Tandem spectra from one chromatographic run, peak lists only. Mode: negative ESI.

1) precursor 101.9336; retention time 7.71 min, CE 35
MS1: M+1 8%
n | MZ | Abund
----- | ----- | -----
1 | 54.7319 | 979
2 | 55.0270 | 940
3 | 56.1009 | 884
4 | 56.7243 | 775
5 | 58.5000 | 794
6 | 64.3756 | 854
7 | 67.1756 | 983
8 | 67.6926 | 812
9 | 73.5855 | 1000
10 | 86.2133 | 979

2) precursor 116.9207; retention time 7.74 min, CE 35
n | MZ | Abund
----- | ----- | -----
1 | 73.0292 | 55
2 | 99.9255 | 1000
3 | 100.9257 | 27

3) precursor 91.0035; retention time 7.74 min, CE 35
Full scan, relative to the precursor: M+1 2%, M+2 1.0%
n | MZ | Abund
----- | ----- | -----
1 | 58.9145 | 736
2 | 59.2939 | 776
3 | 61.3177 | 819
4 | 64.7855 | 801
5 | 73.4881 | 962
6 | 73.8312 | 833
7 | 76.9640 | 941
8 | 85.5216 | 1000
9 | 88.5699 | 884

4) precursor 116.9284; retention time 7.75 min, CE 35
n | MZ | Abund
----- | ----- | -----
1 | 73.0291 | 53
2 | 99.9255 | 1000
3 | 100.9257 | 21
4 | 116.9282 | 814

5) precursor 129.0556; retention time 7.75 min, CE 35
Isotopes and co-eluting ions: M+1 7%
n | MZ | Abund
----- | ----- | -----
1 | 55.9805 | 41
2 | 61.9880 | 55
3 | 85.0293 | 57
4 | 97.9310 | 85
5 | 98.9389 | 1000
6 | 129.0555 | 182

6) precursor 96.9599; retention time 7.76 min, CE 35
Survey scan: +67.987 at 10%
n | MZ | Abund
----- | ----- | -----
1 | 51.1446 | 15
2 | 52.4142 | 13
3 | 59.3408 | 14
4 | 61.2392 | 13
5 | 63.5132 | 15
6 | 63.7289 | 14
7 | 78.9587 | 364
8 | 79.9570 | 430
9 | 96.9598 | 1000

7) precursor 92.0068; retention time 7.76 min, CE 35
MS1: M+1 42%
n | MZ | Abund
----- | ----- | -----
1 | 53.6476 | 771
2 | 69.0372 | 1000
3 | 70.9269 | 634
4 | 74.7886 | 645
5 | 79.4120 | 698

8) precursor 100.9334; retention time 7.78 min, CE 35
n | MZ | Abund
----- | ----- | -----
1 | 77.9878 | 265
2 | 83.9307 | 381
3 | 88.9401 | 234
4 | 89.0818 | 203
5 | 100.9334 | 1000

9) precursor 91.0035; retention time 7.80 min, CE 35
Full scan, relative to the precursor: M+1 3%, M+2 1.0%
n | MZ | Abund
----- | ----- | -----
1 | 53.4999 | 992
2 | 55.9124 | 779
3 | 61.1588 | 926
4 | 61.8922 | 1000
5 | 73.7537 | 824

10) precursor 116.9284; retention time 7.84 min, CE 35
n | MZ | Abund
----- | ----- | -----
1 | 73.0292 | 61
2 | 99.9255 | 1000
3 | 100.9257 | 31
4 | 116.9282 | 814

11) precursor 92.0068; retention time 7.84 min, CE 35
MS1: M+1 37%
n | MZ | Abund
----- | ----- | -----
1 | 53.4853 | 869
2 | 57.1243 | 1000
3 | 58.6844 | 905
4 | 59.4074 | 927
5 | 64.8084 | 955
6 | 72.1164 | 871
7 | 76.6540 | 943

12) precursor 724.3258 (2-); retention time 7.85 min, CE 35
n | MZ | Abund
----- | ----- | -----
1 | 73.0404 | 252
2 | 96.0088 | 178
3 | 113.0717 | 240
4 | 115.0510 | 1000
5 | 128.0351 | 175
6 | 145.0613 | 254
7 | 164.0713 | 391
8 | 173.5404 | 169
9 | 181.0982 | 264
10 | 339.1672 | 217

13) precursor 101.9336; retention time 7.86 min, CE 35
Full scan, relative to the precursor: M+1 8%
n | MZ | Abund
----- | ----- | -----
1 | 68.9625 | 785
2 | 74.0537 | 884
3 | 86.9550 | 1000

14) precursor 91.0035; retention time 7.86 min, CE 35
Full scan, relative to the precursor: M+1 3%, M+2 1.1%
n | MZ | Abund
----- | ----- | -----
1 | 53.6298 | 783
2 | 54.4236 | 940
3 | 56.3036 | 1000
4 | 56.7297 | 929
5 | 68.3554 | 786
6 | 73.7650 | 902
7 | 82.2796 | 938

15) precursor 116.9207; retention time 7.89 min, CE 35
n | MZ | Abund
----- | ----- | -----
1 | 73.0292 | 63
2 | 99.9255 | 1000
3 | 100.9258 | 22

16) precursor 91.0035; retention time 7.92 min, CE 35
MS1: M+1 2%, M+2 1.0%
n | MZ | Abund
----- | ----- | -----
1 | 51.8981 | 1000
2 | 54.0164 | 776
3 | 68.0669 | 928
4 | 77.0210 | 935

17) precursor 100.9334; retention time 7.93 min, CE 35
n | MZ | Abund
----- | ----- | -----
1 | 57.0342 | 187
2 | 59.0782 | 167
3 | 83.9306 | 262
4 | 88.0720 | 204
5 | 91.8749 | 230
6 | 100.9333 | 1000

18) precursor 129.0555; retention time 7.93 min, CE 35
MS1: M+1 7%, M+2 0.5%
n | MZ | Abund
----- | ----- | -----
1 | 61.9881 | 57
2 | 62.0567 | 42
3 | 75.9018 | 47
4 | 76.9327 | 42
5 | 84.9846 | 40
6 | 85.0291 | 77
7 | 97.9310 | 72
8 | 98.9389 | 1000
9 | 129.0554 | 176

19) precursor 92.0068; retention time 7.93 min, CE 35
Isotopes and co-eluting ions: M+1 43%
n | MZ | Abund
----- | ----- | -----
1 | 54.7157 | 801
2 | 55.3714 | 831
3 | 60.1948 | 825
4 | 60.6820 | 1000
5 | 64.7295 | 772
6 | 67.1062 | 795
7 | 80.8285 | 817
8 | 87.0770 | 756

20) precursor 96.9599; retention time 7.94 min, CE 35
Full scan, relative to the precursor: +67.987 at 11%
n | MZ | Abund
----- | ----- | -----
1 | 59.2654 | 17
2 | 78.9587 | 395
3 | 79.9570 | 461
4 | 96.9598 | 1000

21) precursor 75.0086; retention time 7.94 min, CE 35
n | MZ | Abund
----- | ----- | -----
1 | 50.4149 | 104
2 | 52.1256 | 98
3 | 59.3150 | 117
4 | 59.6684 | 107
5 | 63.6549 | 102
6 | 72.2644 | 119
7 | 75.0084 | 1000

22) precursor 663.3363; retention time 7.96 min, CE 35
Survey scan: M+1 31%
n | MZ | Abund
----- | ----- | -----
1 | 74.0243 | 425
2 | 74.9513 | 448
3 | 117.9422 | 486
4 | 156.8358 | 465
5 | 184.1088 | 532
6 | 228.0990 | 1000
7 | 248.0103 | 454
8 | 308.3004 | 511
9 | 333.1911 | 481
10 | 350.0009 | 458

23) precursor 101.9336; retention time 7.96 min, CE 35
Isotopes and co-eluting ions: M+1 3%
n | MZ | Abund
----- | ----- | -----
1 | 54.5093 | 948
2 | 75.3939 | 1000

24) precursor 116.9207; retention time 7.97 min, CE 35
n | MZ | Abund
----- | ----- | -----
1 | 73.0292 | 61
2 | 99.9255 | 1000
3 | 100.9257 | 25

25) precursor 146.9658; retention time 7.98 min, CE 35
n | MZ | Abund
----- | ----- | -----
1 | 61.9881 | 1000
2 | 70.8881 | 44
3 | 70.9502 | 45
4 | 77.9160 | 48
5 | 102.9318 | 86

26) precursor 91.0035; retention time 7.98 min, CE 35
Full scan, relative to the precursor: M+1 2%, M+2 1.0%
n | MZ | Abund
----- | ----- | -----
1 | 56.3168 | 709
2 | 60.3423 | 731
3 | 78.4510 | 766
4 | 81.8192 | 846
5 | 84.5782 | 1000

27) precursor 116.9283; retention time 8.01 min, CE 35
n | MZ | Abund
----- | ----- | -----
1 | 73.0292 | 70
2 | 99.9255 | 1000
3 | 116.9282 | 809

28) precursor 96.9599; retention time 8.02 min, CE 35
n | MZ | Abund
----- | ----- | -----
1 | 73.9621 | 16
2 | 78.9588 | 423
3 | 79.9571 | 393
4 | 96.9598 | 1000

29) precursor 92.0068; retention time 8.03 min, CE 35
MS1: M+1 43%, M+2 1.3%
n | MZ | Abund
----- | ----- | -----
1 | 55.2244 | 798
2 | 60.7511 | 940
3 | 64.7714 | 835
4 | 68.4988 | 753
5 | 80.2638 | 1000
6 | 87.7340 | 820
7 | 89.7610 | 869

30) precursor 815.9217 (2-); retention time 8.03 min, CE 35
n | MZ | Abund
----- | ----- | -----
1 | 98.0244 | 68
2 | 114.0559 | 65
3 | 124.0401 | 61
4 | 127.0511 | 118
5 | 128.0350 | 1000
6 | 145.0980 | 241
7 | 167.0463 | 63
8 | 173.5386 | 179
9 | 212.1402 | 178
10 | 256.1300 | 438

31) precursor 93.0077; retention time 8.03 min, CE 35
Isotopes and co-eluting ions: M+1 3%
n | MZ | Abund
----- | ----- | -----
1 | 51.4902 | 1000
2 | 54.9143 | 886
3 | 55.4183 | 759
4 | 61.2783 | 915
5 | 70.8493 | 948

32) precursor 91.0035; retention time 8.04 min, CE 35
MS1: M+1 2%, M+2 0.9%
n | MZ | Abund
----- | ----- | -----
1 | 53.3599 | 888
2 | 53.7121 | 899
3 | 55.3880 | 855
4 | 56.2487 | 940
5 | 57.4141 | 889
6 | 62.3839 | 947
7 | 64.0431 | 872
8 | 68.1493 | 1000
9 | 75.4439 | 883
10 | 78.7164 | 892

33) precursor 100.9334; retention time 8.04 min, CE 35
n | MZ | Abund
----- | ----- | -----
1 | 52.0268 | 175
2 | 83.9305 | 405
3 | 100.9334 | 1000

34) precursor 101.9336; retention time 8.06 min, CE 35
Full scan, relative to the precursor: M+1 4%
n | MZ | Abund
----- | ----- | -----
1 | 57.0343 | 1000
2 | 62.0053 | 834

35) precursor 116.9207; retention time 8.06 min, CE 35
n | MZ | Abund
----- | ----- | -----
1 | 73.0292 | 49
2 | 99.9255 | 1000
3 | 100.9257 | 33

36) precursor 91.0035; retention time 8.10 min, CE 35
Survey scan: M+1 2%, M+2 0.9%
n | MZ | Abund
----- | ----- | -----
1 | 53.3845 | 965
2 | 58.6618 | 1000

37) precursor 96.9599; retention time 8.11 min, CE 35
n | MZ | Abund
----- | ----- | -----
1 | 71.9935 | 18
2 | 78.9587 | 460
3 | 79.9570 | 427
4 | 96.9598 | 1000

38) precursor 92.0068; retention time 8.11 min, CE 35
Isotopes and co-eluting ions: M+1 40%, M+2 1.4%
n | MZ | Abund
----- | ----- | -----
1 | 58.7734 | 976
2 | 65.0379 | 888
3 | 68.7154 | 916
4 | 69.0727 | 985
5 | 74.2620 | 1000
6 | 84.2274 | 960
7 | 85.0768 | 925

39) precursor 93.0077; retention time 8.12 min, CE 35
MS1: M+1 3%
n | MZ | Abund
----- | ----- | -----
1 | 50.4107 | 900
2 | 52.4258 | 947
3 | 85.0647 | 1000

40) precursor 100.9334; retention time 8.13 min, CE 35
n | MZ | Abund
----- | ----- | -----
1 | 51.9632 | 189
2 | 57.0345 | 227
3 | 83.9306 | 463
4 | 100.9333 | 1000

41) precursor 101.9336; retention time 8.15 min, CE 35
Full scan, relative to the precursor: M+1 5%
n | MZ | Abund
----- | ----- | -----
1 | 52.9008 | 912
2 | 67.9250 | 1000
3 | 70.8993 | 912
4 | 71.9280 | 870
5 | 72.0606 | 926
6 | 81.8892 | 884
7 | 81.9624 | 933
8 | 89.9862 | 861
9 | 93.9483 | 941
10 | 99.0434 | 962

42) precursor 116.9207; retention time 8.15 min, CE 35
n | MZ | Abund
----- | ----- | -----
1 | 73.0292 | 64
2 | 99.9255 | 1000
3 | 100.9257 | 28

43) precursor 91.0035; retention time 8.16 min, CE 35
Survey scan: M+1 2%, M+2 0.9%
n | MZ | Abund
----- | ----- | -----
1 | 52.0963 | 800
2 | 56.2734 | 709
3 | 76.9665 | 925
4 | 85.2202 | 1000
5 | 85.5127 | 894

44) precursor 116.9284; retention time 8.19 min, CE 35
n | MZ | Abund
----- | ----- | -----
1 | 73.0292 | 62
2 | 99.9255 | 1000
3 | 100.9256 | 29
4 | 116.9282 | 878

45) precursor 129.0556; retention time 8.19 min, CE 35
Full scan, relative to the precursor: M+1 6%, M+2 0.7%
n | MZ | Abund
----- | ----- | -----
1 | 51.0164 | 40
2 | 61.9880 | 42
3 | 84.9846 | 64
4 | 85.0292 | 63
5 | 97.9311 | 82
6 | 98.9389 | 1000
7 | 129.0554 | 154

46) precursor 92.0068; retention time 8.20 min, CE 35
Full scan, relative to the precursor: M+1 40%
n | MZ | Abund
----- | ----- | -----
1 | 50.0792 | 782
2 | 54.9174 | 925
3 | 78.1692 | 1000

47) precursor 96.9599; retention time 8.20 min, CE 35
n | MZ | Abund
----- | ----- | -----
1 | 78.9587 | 408
2 | 79.9571 | 431
3 | 80.0551 | 22
4 | 96.9598 | 1000

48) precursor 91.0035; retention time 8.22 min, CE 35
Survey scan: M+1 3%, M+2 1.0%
n | MZ | Abund
----- | ----- | -----
1 | 54.1973 | 717
2 | 56.3025 | 725
3 | 60.0068 | 733
4 | 60.6159 | 777
5 | 76.7846 | 1000

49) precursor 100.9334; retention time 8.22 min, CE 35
n | MZ | Abund
----- | ----- | -----
1 | 57.0342 | 280
2 | 83.9306 | 478
3 | 100.9334 | 1000

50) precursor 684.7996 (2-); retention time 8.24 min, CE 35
n | MZ | Abund
----- | ----- | -----
1 | 118.3818 | 210
2 | 127.0510 | 703
3 | 128.0352 | 318
4 | 164.0714 | 701
5 | 173.5386 | 1000
6 | 184.0720 | 236
7 | 237.0762 | 219
8 | 283.2805 | 236
9 | 284.2538 | 222
10 | 1068.6243 | 242

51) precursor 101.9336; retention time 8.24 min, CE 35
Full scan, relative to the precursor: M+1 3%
n | MZ | Abund
----- | ----- | -----
1 | 50.3233 | 786
2 | 54.6622 | 773
3 | 63.1192 | 822
4 | 65.1939 | 835
5 | 71.5949 | 964
6 | 74.2407 | 850
7 | 75.3811 | 1000
8 | 92.1924 | 835
9 | 96.1273 | 821

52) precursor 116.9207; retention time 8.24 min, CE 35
n | MZ | Abund
----- | ----- | -----
1 | 73.0292 | 60
2 | 99.9255 | 1000
3 | 100.9257 | 25

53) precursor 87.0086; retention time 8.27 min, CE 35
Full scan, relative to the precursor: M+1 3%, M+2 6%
n | MZ | Abund
----- | ----- | -----
1 | 50.2820 | 268
2 | 50.6247 | 276
3 | 54.6409 | 309
4 | 58.9609 | 308
5 | 59.2722 | 301
6 | 61.9998 | 309
7 | 65.4178 | 305
8 | 78.1345 | 292
9 | 87.0085 | 1000

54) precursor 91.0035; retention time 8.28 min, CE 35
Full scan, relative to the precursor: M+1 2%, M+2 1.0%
n | MZ | Abund
----- | ----- | -----
1 | 51.5185 | 872
2 | 57.3660 | 833
3 | 77.1623 | 831
4 | 77.4720 | 823
5 | 79.8473 | 886
6 | 87.7324 | 1000
7 | 89.3922 | 894

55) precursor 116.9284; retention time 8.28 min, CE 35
n | MZ | Abund
----- | ----- | -----
1 | 73.0292 | 63
2 | 99.9255 | 1000
3 | 100.9257 | 39
4 | 116.9282 | 815

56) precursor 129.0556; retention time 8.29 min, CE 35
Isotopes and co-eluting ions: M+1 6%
n | MZ | Abund
----- | ----- | -----
1 | 61.9880 | 43
2 | 89.1115 | 41
3 | 97.9311 | 66
4 | 98.9389 | 1000
5 | 129.0552 | 102

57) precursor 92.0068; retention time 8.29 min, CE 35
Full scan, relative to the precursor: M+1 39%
n | MZ | Abund
----- | ----- | -----
1 | 51.5939 | 870
2 | 78.5791 | 837
3 | 83.3866 | 1000

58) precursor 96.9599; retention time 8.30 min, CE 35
n | MZ | Abund
----- | ----- | -----
1 | 61.0409 | 21
2 | 70.8978 | 22
3 | 78.9588 | 495
4 | 79.9571 | 427
5 | 96.9598 | 1000

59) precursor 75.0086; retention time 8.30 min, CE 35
n | MZ | Abund
----- | ----- | -----
1 | 50.5781 | 123
2 | 52.4260 | 112
3 | 59.1773 | 110
4 | 75.0085 | 1000

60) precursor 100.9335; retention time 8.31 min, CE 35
n | MZ | Abund
----- | ----- | -----
1 | 57.8961 | 283
2 | 83.9306 | 517
3 | 100.9334 | 1000

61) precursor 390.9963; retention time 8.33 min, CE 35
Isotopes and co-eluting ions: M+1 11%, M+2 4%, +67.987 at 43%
n | MZ | Abund
----- | ----- | -----
1 | 118.9660 | 80
2 | 130.0870 | 36
3 | 146.9608 | 723
4 | 146.9974 | 197
5 | 174.9557 | 205
6 | 174.9922 | 1000
7 | 193.0502 | 34
8 | 211.9002 | 30
9 | 219.9289 | 33
10 | 323.0080 | 105

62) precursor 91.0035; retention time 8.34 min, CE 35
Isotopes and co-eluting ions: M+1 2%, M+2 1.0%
n | MZ | Abund
----- | ----- | -----
1 | 54.0334 | 1000
2 | 57.2556 | 783
3 | 57.4315 | 783
4 | 58.7027 | 802
5 | 62.3379 | 792
6 | 65.1364 | 865

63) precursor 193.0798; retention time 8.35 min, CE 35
n | MZ | Abund
----- | ----- | -----
1 | 75.0237 | 76
2 | 102.9333 | 51
3 | 107.0499 | 42
4 | 119.0499 | 91
5 | 121.0292 | 1000
6 | 121.0656 | 421
7 | 134.0371 | 36
8 | 147.0084 | 111
9 | 147.0449 | 37
10 | 149.0605 | 85

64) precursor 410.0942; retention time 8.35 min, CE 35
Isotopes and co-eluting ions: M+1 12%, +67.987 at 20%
n | MZ | Abund
----- | ----- | -----
1 | 54.0405 | 85
2 | 81.8824 | 81
3 | 96.9694 | 99
4 | 121.0292 | 253
5 | 121.0653 | 157
6 | 122.0327 | 119
7 | 187.0013 | 135
8 | 188.0042 | 106
9 | 193.0503 | 1000
10 | 194.0539 | 624

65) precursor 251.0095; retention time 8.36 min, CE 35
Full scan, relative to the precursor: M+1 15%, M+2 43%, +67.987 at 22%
n | MZ | Abund
----- | ----- | -----
1 | 76.9441 | 221
2 | 79.9571 | 598
3 | 102.9929 | 621
4 | 121.0292 | 493
5 | 121.0655 | 300
6 | 158.8892 | 225
7 | 193.0503 | 1000
8 | 214.2634 | 251
9 | 246.9171 | 213
10 | 247.0319 | 224

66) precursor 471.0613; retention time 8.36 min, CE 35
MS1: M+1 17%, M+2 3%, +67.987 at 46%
n | MZ | Abund
----- | ----- | -----
1 | 53.9500 | 56
2 | 71.9426 | 57
3 | 118.9657 | 57
4 | 146.9972 | 1000
5 | 174.9924 | 52
6 | 175.0286 | 925
7 | 192.0544 | 53
8 | 193.0510 | 68
9 | 272.7518 | 62
10 | 323.0445 | 213

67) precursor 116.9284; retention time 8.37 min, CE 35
n | MZ | Abund
----- | ----- | -----
1 | 73.0292 | 62
2 | 99.9255 | 1000
3 | 100.9258 | 34
4 | 116.9282 | 841

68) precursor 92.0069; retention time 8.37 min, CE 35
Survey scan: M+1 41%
n | MZ | Abund
----- | ----- | -----
1 | 52.5887 | 1000
2 | 55.8080 | 842
3 | 57.3559 | 887
4 | 62.5166 | 847
5 | 83.3012 | 936

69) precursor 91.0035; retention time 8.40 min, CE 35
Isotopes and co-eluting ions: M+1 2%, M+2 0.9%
n | MZ | Abund
----- | ----- | -----
1 | 51.9774 | 924
2 | 55.4827 | 955
3 | 56.3800 | 1000
4 | 61.4253 | 866

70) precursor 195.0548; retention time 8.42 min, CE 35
n | MZ | Abund
----- | ----- | -----
1 | 52.9085 | 99
2 | 59.0136 | 135
3 | 59.0482 | 98
4 | 88.9451 | 97
5 | 103.9062 | 97
6 | 104.9287 | 1000
7 | 132.9345 | 228
8 | 151.0243 | 98
9 | 177.9024 | 137
10 | 183.0023 | 93

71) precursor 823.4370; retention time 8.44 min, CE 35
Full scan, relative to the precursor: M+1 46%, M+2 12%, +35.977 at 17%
n | MZ | Abund
----- | ----- | -----
1 | 130.0871 | 819
2 | 200.1395 | 1000
3 | 217.0978 | 531
4 | 265.2494 | 211
5 | 400.2347 | 224
6 | 418.2446 | 580
7 | 441.0899 | 229
8 | 457.3118 | 217
9 | 646.1682 | 224
10 | 823.4337 | 296

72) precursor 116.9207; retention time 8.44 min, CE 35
n | MZ | Abund
----- | ----- | -----
1 | 73.0291 | 42
2 | 99.9255 | 1000
3 | 100.9257 | 30

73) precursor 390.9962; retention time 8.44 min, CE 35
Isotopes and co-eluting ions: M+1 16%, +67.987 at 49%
n | MZ | Abund
----- | ----- | -----
1 | 99.0449 | 58
2 | 118.9659 | 98
3 | 135.0741 | 58
4 | 146.9608 | 835
5 | 146.9972 | 214
6 | 158.1153 | 65
7 | 174.9559 | 286
8 | 174.9922 | 1000
9 | 323.0078 | 97
10 | 362.8733 | 65

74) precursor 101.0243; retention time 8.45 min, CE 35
n | MZ | Abund
----- | ----- | -----
1 | 56.8915 | 455
2 | 62.9154 | 458
3 | 83.9305 | 1000
4 | 101.0240 | 561

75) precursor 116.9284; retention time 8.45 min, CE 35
n | MZ | Abund
----- | ----- | -----
1 | 73.0293 | 55
2 | 99.9255 | 1000
3 | 100.9257 | 23
4 | 116.9282 | 920

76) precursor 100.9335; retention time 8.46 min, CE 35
n | MZ | Abund
----- | ----- | -----
1 | 77.8993 | 152
2 | 83.9306 | 438
3 | 100.9333 | 1000

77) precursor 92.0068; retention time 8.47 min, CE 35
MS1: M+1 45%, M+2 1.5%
n | MZ | Abund
----- | ----- | -----
1 | 50.3626 | 727
2 | 74.3145 | 1000
3 | 86.5683 | 810

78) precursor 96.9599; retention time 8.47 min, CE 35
n | MZ | Abund
----- | ----- | -----
1 | 63.8400 | 28
2 | 78.9587 | 519
3 | 79.6429 | 24
4 | 79.9571 | 522
5 | 89.6463 | 22
6 | 93.5411 | 22
7 | 96.9598 | 1000

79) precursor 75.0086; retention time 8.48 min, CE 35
n | MZ | Abund
----- | ----- | -----
1 | 50.6344 | 134
2 | 51.2855 | 138
3 | 56.2367 | 128
4 | 62.3714 | 156
5 | 75.0085 | 1000

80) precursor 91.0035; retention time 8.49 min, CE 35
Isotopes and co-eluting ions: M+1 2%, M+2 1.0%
n | MZ | Abund
----- | ----- | -----
1 | 52.0415 | 841
2 | 56.1378 | 904
3 | 58.8257 | 887
4 | 77.1719 | 1000
5 | 83.6998 | 879
6 | 84.4156 | 928
7 | 87.0875 | 811

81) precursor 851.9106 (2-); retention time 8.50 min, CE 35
n | MZ | Abund
----- | ----- | -----
1 | 115.0872 | 411
2 | 124.0401 | 251
3 | 128.0350 | 369
4 | 147.0449 | 362
5 | 164.0714 | 1000
6 | 166.0619 | 441
7 | 173.5379 | 685
8 | 184.0726 | 512
9 | 288.1350 | 335
10 | 332.1249 | 852

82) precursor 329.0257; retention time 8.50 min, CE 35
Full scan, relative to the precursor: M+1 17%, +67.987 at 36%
n | MZ | Abund
----- | ----- | -----
1 | 100.9335 | 238
2 | 102.9333 | 658
3 | 112.9855 | 146
4 | 146.9230 | 349
5 | 193.0503 | 1000
6 | 244.2242 | 124
7 | 251.9061 | 116
8 | 292.0349 | 110

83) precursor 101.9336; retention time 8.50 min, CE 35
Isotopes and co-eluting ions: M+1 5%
n | MZ | Abund
----- | ----- | -----
1 | 50.3880 | 768
2 | 52.9641 | 791
3 | 69.5616 | 785
4 | 73.3447 | 726
5 | 95.7357 | 1000
6 | 98.6125 | 836

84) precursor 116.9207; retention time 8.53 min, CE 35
n | MZ | Abund
----- | ----- | -----
1 | 73.0292 | 54
2 | 99.9255 | 1000
3 | 100.9257 | 35

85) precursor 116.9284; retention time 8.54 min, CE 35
n | MZ | Abund
----- | ----- | -----
1 | 73.0292 | 53
2 | 99.9255 | 1000
3 | 100.9255 | 34
4 | 116.9282 | 979

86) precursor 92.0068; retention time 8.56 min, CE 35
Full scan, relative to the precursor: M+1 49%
n | MZ | Abund
----- | ----- | -----
1 | 50.2083 | 927
2 | 61.4023 | 930
3 | 63.0938 | 878
4 | 70.8601 | 1000
5 | 71.7489 | 873
6 | 85.2743 | 971
7 | 86.9987 | 954

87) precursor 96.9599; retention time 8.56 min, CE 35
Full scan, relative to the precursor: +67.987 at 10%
n | MZ | Abund
----- | ----- | -----
1 | 56.9363 | 21
2 | 78.9588 | 497
3 | 79.9571 | 500
4 | 96.9598 | 1000

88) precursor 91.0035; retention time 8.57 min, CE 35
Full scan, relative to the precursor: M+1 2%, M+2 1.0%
n | MZ | Abund
----- | ----- | -----
1 | 57.1075 | 914
2 | 59.2592 | 958
3 | 60.4730 | 1000
4 | 62.1858 | 941

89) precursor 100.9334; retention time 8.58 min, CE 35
n | MZ | Abund
----- | ----- | -----
1 | 59.9004 | 136
2 | 83.9306 | 355
3 | 100.9333 | 1000

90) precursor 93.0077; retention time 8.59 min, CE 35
n | MZ | Abund
----- | ----- | -----
1 | 52.7212 | 820
2 | 65.1825 | 802
3 | 75.6984 | 905
4 | 77.8432 | 1000
5 | 84.8829 | 848
6 | 90.3824 | 734
7 | 91.1153 | 866

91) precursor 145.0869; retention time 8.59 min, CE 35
n | MZ | Abund
----- | ----- | -----
1 | 83.9306 | 37
2 | 99.0813 | 35
3 | 99.9255 | 101
4 | 100.9333 | 1000
5 | 101.9335 | 35
6 | 145.0866 | 28

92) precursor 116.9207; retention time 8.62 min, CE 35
n | MZ | Abund
----- | ----- | -----
1 | 73.0292 | 40
2 | 99.9255 | 1000
3 | 100.9257 | 39

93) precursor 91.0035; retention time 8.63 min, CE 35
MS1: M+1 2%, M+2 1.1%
n | MZ | Abund
----- | ----- | -----
1 | 56.2837 | 945
2 | 68.7123 | 1000
3 | 75.4100 | 841
4 | 88.6132 | 842
5 | 89.4379 | 994

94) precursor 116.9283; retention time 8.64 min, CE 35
n | MZ | Abund
----- | ----- | -----
1 | 71.0500 | 20
2 | 73.0291 | 52
3 | 99.9255 | 1000
4 | 100.9257 | 25
5 | 116.9282 | 776

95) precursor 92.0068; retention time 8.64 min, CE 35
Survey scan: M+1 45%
n | MZ | Abund
----- | ----- | -----
1 | 55.6138 | 1000
2 | 57.0509 | 834
3 | 59.5973 | 787
4 | 60.5519 | 792
5 | 61.2047 | 788
6 | 67.1497 | 920
7 | 67.8175 | 780
8 | 74.2487 | 911
9 | 76.1539 | 836
10 | 86.7032 | 796

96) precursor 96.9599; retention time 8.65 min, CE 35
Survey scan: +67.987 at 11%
n | MZ | Abund
----- | ----- | -----
1 | 51.5531 | 27
2 | 62.1649 | 28
3 | 71.5459 | 31
4 | 72.7170 | 25
5 | 73.6418 | 32
6 | 78.4701 | 27
7 | 78.9588 | 628
8 | 79.9570 | 488
9 | 96.9598 | 1000

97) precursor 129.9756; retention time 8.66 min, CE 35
n | MZ | Abund
----- | ----- | -----
1 | 61.9880 | 1000
2 | 88.0401 | 67
3 | 98.9389 | 26
4 | 100.9333 | 109

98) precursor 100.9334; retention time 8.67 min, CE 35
n | MZ | Abund
----- | ----- | -----
1 | 73.9503 | 168
2 | 83.9307 | 351
3 | 100.9334 | 1000

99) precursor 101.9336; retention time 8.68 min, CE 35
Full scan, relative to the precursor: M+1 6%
n | MZ | Abund
----- | ----- | -----
1 | 55.4956 | 944
2 | 75.0106 | 1000
3 | 76.5715 | 891

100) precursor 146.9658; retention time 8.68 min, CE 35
n | MZ | Abund
----- | ----- | -----
1 | 54.6629 | 21
2 | 61.9881 | 1000
3 | 102.9319 | 45

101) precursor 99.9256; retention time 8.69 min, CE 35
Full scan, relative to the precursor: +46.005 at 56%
n | MZ | Abund
----- | ----- | -----
1 | 52.4423 | 885
2 | 56.8048 | 1000
3 | 64.7437 | 776
4 | 67.6747 | 813
5 | 73.9530 | 866
6 | 90.1669 | 857

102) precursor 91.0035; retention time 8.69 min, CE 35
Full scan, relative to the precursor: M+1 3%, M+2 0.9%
n | MZ | Abund
----- | ----- | -----
1 | 53.9778 | 942
2 | 56.8005 | 912
3 | 64.2467 | 913
4 | 66.3186 | 987
5 | 70.1248 | 893
6 | 73.5551 | 1000
7 | 75.3813 | 907
8 | 77.1331 | 948
9 | 82.4719 | 938
10 | 85.4928 | 910

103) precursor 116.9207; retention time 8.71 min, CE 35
n | MZ | Abund
----- | ----- | -----
1 | 73.0292 | 50
2 | 99.9255 | 1000
3 | 100.9255 | 32

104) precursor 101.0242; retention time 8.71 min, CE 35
n | MZ | Abund
----- | ----- | -----
1 | 57.0343 | 474
2 | 83.9306 | 1000

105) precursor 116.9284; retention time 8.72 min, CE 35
n | MZ | Abund
----- | ----- | -----
1 | 73.0292 | 52
2 | 99.9255 | 1000
3 | 100.9256 | 28
4 | 116.9282 | 854

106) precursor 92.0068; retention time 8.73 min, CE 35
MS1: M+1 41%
n | MZ | Abund
----- | ----- | -----
1 | 53.1253 | 984
2 | 54.4434 | 881
3 | 65.0535 | 912
4 | 71.2957 | 984
5 | 78.6355 | 959
6 | 79.9003 | 1000

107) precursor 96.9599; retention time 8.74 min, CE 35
n | MZ | Abund
----- | ----- | -----
1 | 70.0409 | 33
2 | 78.9587 | 538
3 | 79.9570 | 466
4 | 96.9598 | 1000

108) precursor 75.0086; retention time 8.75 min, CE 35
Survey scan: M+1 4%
n | MZ | Abund
----- | ----- | -----
1 | 50.5855 | 136
2 | 51.3718 | 145
3 | 52.8380 | 158
4 | 64.9969 | 135
5 | 67.2021 | 133
6 | 70.1827 | 149
7 | 72.2352 | 164
8 | 75.0085 | 1000

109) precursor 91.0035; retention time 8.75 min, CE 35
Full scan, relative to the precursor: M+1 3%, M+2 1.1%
n | MZ | Abund
----- | ----- | -----
1 | 51.0240 | 957
2 | 63.9745 | 886
3 | 73.0984 | 908
4 | 85.8879 | 1000

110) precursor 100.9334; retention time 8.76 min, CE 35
n | MZ | Abund
----- | ----- | -----
1 | 57.0343 | 165
2 | 59.0115 | 174
3 | 83.9306 | 540
4 | 100.9333 | 1000

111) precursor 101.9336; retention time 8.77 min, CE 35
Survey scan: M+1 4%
n | MZ | Abund
----- | ----- | -----
1 | 52.4527 | 754
2 | 83.9306 | 896
3 | 95.7154 | 1000

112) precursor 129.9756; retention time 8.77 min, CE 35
n | MZ | Abund
----- | ----- | -----
1 | 61.9881 | 1000
2 | 88.0401 | 65
3 | 100.9333 | 79

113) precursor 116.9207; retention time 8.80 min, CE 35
n | MZ | Abund
----- | ----- | -----
1 | 73.0292 | 53
2 | 99.9255 | 1000
3 | 100.9256 | 41

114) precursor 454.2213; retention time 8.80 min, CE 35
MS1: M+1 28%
n | MZ | Abund
----- | ----- | -----
1 | 112.9852 | 307
2 | 149.9685 | 462
3 | 149.9752 | 555
4 | 149.9844 | 490
5 | 149.9918 | 661
6 | 149.9996 | 413
7 | 150.0154 | 315
8 | 151.0163 | 880
9 | 181.0270 | 1000
10 | 233.9194 | 311

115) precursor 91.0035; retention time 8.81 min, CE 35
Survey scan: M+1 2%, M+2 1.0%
n | MZ | Abund
----- | ----- | -----
1 | 52.5148 | 1000
2 | 55.7548 | 773
3 | 86.6772 | 896

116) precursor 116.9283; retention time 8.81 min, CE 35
n | MZ | Abund
----- | ----- | -----
1 | 73.0291 | 41
2 | 99.9255 | 1000
3 | 100.9256 | 40
4 | 116.9282 | 850

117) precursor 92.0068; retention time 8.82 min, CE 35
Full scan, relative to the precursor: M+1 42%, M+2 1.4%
n | MZ | Abund
----- | ----- | -----
1 | 50.2038 | 862
2 | 55.0488 | 794
3 | 62.4933 | 845
4 | 62.7167 | 1000
5 | 69.3438 | 922
6 | 77.0201 | 984
7 | 83.2720 | 952

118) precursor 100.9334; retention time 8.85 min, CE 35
n | MZ | Abund
----- | ----- | -----
1 | 71.9510 | 115
2 | 83.9306 | 395
3 | 100.9334 | 1000

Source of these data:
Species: Homo sapiens
Mass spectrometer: Thermo Fusion Tribrid Orbitrap
Sample: material: colon biopsy; clinical group: ulcerative colitis; treatment: before FMT-AID; sample source: Biopsy; chromatography: Reversed phase; ACQUITY UPLC CSH C18 (100 x 1 mm, 1.7 um); factor: Pre-FMT
Project: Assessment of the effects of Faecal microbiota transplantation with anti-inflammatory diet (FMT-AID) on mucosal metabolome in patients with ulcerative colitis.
